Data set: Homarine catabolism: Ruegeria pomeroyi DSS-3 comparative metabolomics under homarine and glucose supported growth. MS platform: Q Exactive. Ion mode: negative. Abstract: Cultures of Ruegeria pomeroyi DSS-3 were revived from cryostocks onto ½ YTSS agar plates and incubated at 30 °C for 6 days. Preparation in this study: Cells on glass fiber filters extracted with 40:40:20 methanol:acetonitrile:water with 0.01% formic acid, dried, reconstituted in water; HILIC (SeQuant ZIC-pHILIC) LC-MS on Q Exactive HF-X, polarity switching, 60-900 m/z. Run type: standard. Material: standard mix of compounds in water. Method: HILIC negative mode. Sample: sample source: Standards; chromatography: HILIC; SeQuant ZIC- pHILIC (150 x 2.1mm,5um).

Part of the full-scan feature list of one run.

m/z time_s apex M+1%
125.990 369 1.4e5 -
371.056 369 1.1e5 -
126.904 369 3.9e4 -
61.016 370 4.1e5 -
106.980 370 2.6e5 -
126.995 370 1.8e5 -
125.054 370 6.6e4 -
61.036 371 1.0e5 -
84.019 371 8.0e4 -
115.006 372 5.8e4 -
61.017 374 2.9e5 -
146.972 374 6.4e4 -
156.996 374 5.0e4 -
61.005 374 4.8e4 -
120.056 375 4.6e5 -
121.051 375 3.8e5 -
130.040 375 3.7e5 -
133.051 375 3.1e5 -
131.035 375 3.1e5 -
171.067 375 3.0e5 -
157.051 375 2.7e5 -
118.040 375 2.7e5 -
186.078 375 2.2e5 -
90.009 375 2.0e5 -
146.071 375 1.7e5 -
162.066 375 1.6e5 -
175.062 375 1.6e5 -
144.056 375 1.6e5 -
173.082 375 1.6e5 -
89.013 375 1.2e5 -
189.077 375 1.1e5 -
160.051 375 1.0e5 -
184.062 375 6.7e4 -
161.046 375 5.5e4 -
536.173 376 1.2e5 -
187.062 376 6.1e4 -
114.935 376 4.9e4 -
200.056 376 4.5e4 -
238.128 377 5.9e4 -
123.019 377 4.3e4 -
283.637 377 4.0e4 -
244.065 378 1.7e5 -
265.044 378 1.0e5 -
379.101 378 5.3e4 -
226.875 379 5.8e4 -
307.061 379 4.7e4 -
80.011 379 4.2e4 -
84.019 380 6.6e4 -
198.078 380 5.9e4 -
165.077 380 5.5e4 -
279.039 381 1.6e5 -
281.036 381 6.2e4 -
61.027 381 4.1e4 -
306.058 382 4.3e5 -
98.035 382 4.2e4 -
136.034 383 1.9e5 -
61.017 384 4.5e5 -
381.006 384 9.3e4 -
76.987 384 6.4e4 -
161.046 384 5.9e4 -
210.078 384 5.6e4 -
123.963 384 4.9e4 -
61.018 385 2.0e5 -
376.934 386 1.5e5 -
136.027 386 6.3e4 -
214.081 388 1.2e5 -
346.119 388 5.2e4 -
78.966 389 1.7e5 -
226.869 389 5.8e4 -
130.050 389 3.8e4 -
293.052 392 7.2e4 -
336.899 392 5.2e4 -
110.043 392 4.4e4 -
61.005 393 4.8e4 -
126.030 393 4.1e4 -
133.059 394 5.6e4 -
127.050 394 4.6e4 -
238.127 395 6.9e4 -
450.124 395 4.3e4 -
115.002 395 4.0e4 -
332.884 395 3.7e4 -
187.062 396 4.6e4 -
157.012 397 1.7e5 -
136.990 397 7.8e4 -
189.077 397 4.8e4 -
120.019 397 4.2e4 -
135.055 397 4.2e4 -
66.009 398 2.1e5 -
108.056 398 1.2e5 -
313.931 398 1.1e5 -
162.078 398 7.4e4 -
190.073 398 5.8e4 -
84.027 398 5.7e4 -
61.025 398 5.6e4 -
346.119 398 5.1e4 -
108.038 398 4.8e4 -
61.027 398 4.4e4 -
115.039 399 6.1e4 -
169.097 401 9.1e4 -
67.029 402 5.9e4 -
123.901 402 5.4e4 -
113.035 402 4.9e4 -
258.921 403 4.1e4 -
467.071 404 8.5e4 -
112.014 404 3.9e4 -
161.046 405 3.8e4 -
91.029 406 3.2e5 -
312.899 406 4.2e4 -
293.891 406 4.2e4 -
585.214 407 8.8e4 -
137.986 407 8.3e4 -
293.107 408 2.1e5 27
213.074 409 1.3e5 -
304.053 409 5.0e4 -
80.011 409 4.7e4 -
466.069 410 2.9e5 -
544.046 410 1.1e5 -
61.037 410 4.3e4 -
142.050 411 1.8e5 -
114.933 411 4.4e4 -
173.046 413 5.7e4 -
61.986 413 4.6e4 -
214.081 414 1.2e5 -
152.034 414 4.7e4 -
503.191 414 4.1e4 -
211.911 414 5.2e4 -
122.024 415 4.6e5 10
61.017 415 3.6e5 -
72.008 415 5.7e4 -
116.024 415 5.5e4 -
113.034 415 5.4e4 -
94.029 415 4.3e4 -
98.035 415 4.3e4 -
123.019 415 4.1e4 -
76.011 416 5.2e4 -
67.029 417 6.2e4 -
210.931 417 5.3e4 -
314.086 417 4.4e4 -
123.961 417 3.7e4 -
95.983 418 3.8e4 -
294.109 419 5.5e4 -
228.070 421 3.7e4 -
61.001 422 1.6e5 -
281.249 422 1.1e5 -
61.010 422 4.1e4 -
157.051 423 4.5e5 -
134.035 423 4.4e5 -
147.067 423 4.3e5 -
130.040 423 3.9e5 -
148.051 423 3.8e5 -
131.035 423 3.8e5 -
175.062 423 3.7e5 -
163.062 423 3.5e5 -
135.067 423 3.4e5 -
159.067 423 3.3e5 -
122.035 423 2.4e5 -
162.066 423 2.1e5 -
146.071 423 2.1e5 -
189.077 423 2.0e5 -
172.062 423 2.0e5 -
177.077 423 1.9e5 -
108.055 423 1.8e5 -
148.062 423 1.7e5 -
173.082 423 1.6e5 -
90.009 423 1.6e5 -
133.040 423 1.5e5 -
161.046 423 1.5e5 -
134.046 423 1.4e5 -
187.062 423 1.2e5 -
126.904 423 1.1e5 -
162.078 423 7.4e4 -
123.067 423 5.6e4 -
127.050 423 4.7e4 -
252.884 424 1.5e5 -
330.861 424 1.2e5 -
254.882 425 1.5e5 -
332.859 425 8.9e4 -
374.028 425 4.0e4 -
140.918 426 6.8e4 -
87.008 426 6.0e4 -
226.867 426 4.1e4 -
142.916 427 5.1e4 -
202.073 429 4.5e5 -
90.009 429 4.4e5 -
146.071 429 4.2e5 -
82.040 429 4.0e5 -
161.046 429 4.0e5 -
148.062 429 3.8e5 -
198.078 429 3.8e5 -
135.030 429 3.7e5 -
144.056 429 3.7e5 -
173.082 429 3.6e5 -
225.089 429 3.5e5 -
121.040 429 3.2e5 -
126.904 429 2.7e5 -
146.035 429 2.6e5 -
135.055 429 2.5e5 -
93.008 429 2.4e5 -
96.055 429 2.4e5 -
95.024 429 2.2e5 -
